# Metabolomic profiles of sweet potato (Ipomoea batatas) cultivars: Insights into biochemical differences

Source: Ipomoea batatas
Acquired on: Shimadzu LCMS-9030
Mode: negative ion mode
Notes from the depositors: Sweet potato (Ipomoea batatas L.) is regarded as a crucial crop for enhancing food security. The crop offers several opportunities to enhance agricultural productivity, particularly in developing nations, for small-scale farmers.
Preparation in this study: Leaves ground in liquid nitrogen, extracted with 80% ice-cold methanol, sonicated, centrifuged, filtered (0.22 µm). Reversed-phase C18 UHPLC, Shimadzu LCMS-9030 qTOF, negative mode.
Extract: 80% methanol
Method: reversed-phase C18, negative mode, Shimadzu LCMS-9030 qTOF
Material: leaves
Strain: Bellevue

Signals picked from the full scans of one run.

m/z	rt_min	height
481.173	4.21	1.1e3
467.214	4.21	3.3e3
455.226	4.21	3.0e3
577.283	4.21	2.5e3
417.250	4.21	1.9e3
659.240	4.21	1.4e3
319.167	4.21	1.4e3
275.114	4.21	1.3e3
621.253	4.21	1.0e3
601.227	4.22	1.4e3
724.645	4.22	1.2e3
683.288	4.22	1.0e3
733.293	4.22	9.5e2
989.624	4.22	9.2e2
576.253	4.22	8.6e2
649.309	4.22	3.4e3
603.302	4.22	2.2e3
617.226	4.22	1.5e3
611.178	4.22	1.1e3
667.299	4.22	9.1e2
417.066	4.22	2.8e3
648.293	4.22	1.4e3
312.120	4.22	1.3e3
515.251	4.23	2.5e3
533.241	4.23	1.2e3
520.175	4.23	1.2e3
734.305	4.23	1.0e3
535.276	4.23	1.0e3
527.248	4.23	9.0e2
501.235	4.23	3.1e3
485.241	4.23	2.0e3
650.312	4.23	1.2e3
591.209	4.23	1.2e3
581.264	4.23	1.1e3
745.273	4.23	1.1e3
557.262	4.23	1.0e3
711.288	4.23	1.0e3
662.262	4.23	9.3e2
607.299	4.24	1.7e3
446.249	4.24	1.5e3
597.269	4.24	1.0e3
675.270	4.24	1.0e3
647.289	4.24	3.6e3
571.239	4.24	3.5e3
451.211	4.24	2.4e3
619.277	4.24	1.7e3
506.401	4.24	1.5e3
511.255	4.24	1.2e3
593.224	4.24	9.7e2
507.189	4.24	8.7e2
661.256	4.24	2.8e3
617.265	4.24	1.3e3
421.209	4.24	1.2e3
575.252	4.25	2.4e3
569.224	4.25	1.8e3
559.184	4.25	1.5e3
447.001	4.25	1.1e3
596.280	4.25	9.2e2
619.241	4.25	3.8e3
443.229	4.25	2.2e3
457.245	4.25	2.1e3
409.145	4.25	2.0e3
335.117	4.25	9.9e2
513.203	4.25	2.0e3
409.238	4.25	1.6e3
603.176	4.25	1.3e3
671.128	4.26	1.1e3
581.221	4.26	1.0e3
895.143	4.26	1.5e3
299.057	4.26	1.3e3
933.249	4.26	1.0e3
811.028	4.26	2.1e3
827.022	4.26	1.4e3
533.206	4.26	9.6e2
919.198	4.27	1.7e3
291.091	4.27	1.6e3
505.381	4.27	1.5e3
947.136	4.27	1.0e3
953.185	4.27	9.6e2
469.168	4.27	1.8e3
409.631	4.27	1.8e3
935.264	4.28	1.6e3
271.025	4.28	3.5e3
410.355	4.28	2.2e3
314.979	4.28	1.9e3
505.371	4.28	9.6e2
410.400	4.28	2.4e3
410.526	4.28	1.9e3
895.272	4.28	1.5e3
411.354	4.28	1.3e3
409.349	4.29	3.7e3
941.184	4.29	3.5e3
410.498	4.29	2.4e3
410.331	4.29	2.3e3
408.959	4.29	2.3e3
410.558	4.29	2.0e3
411.133	4.29	1.5e3
411.616	4.29	8.6e2
581.193	4.29	3.5e3
409.423	4.29	3.3e3
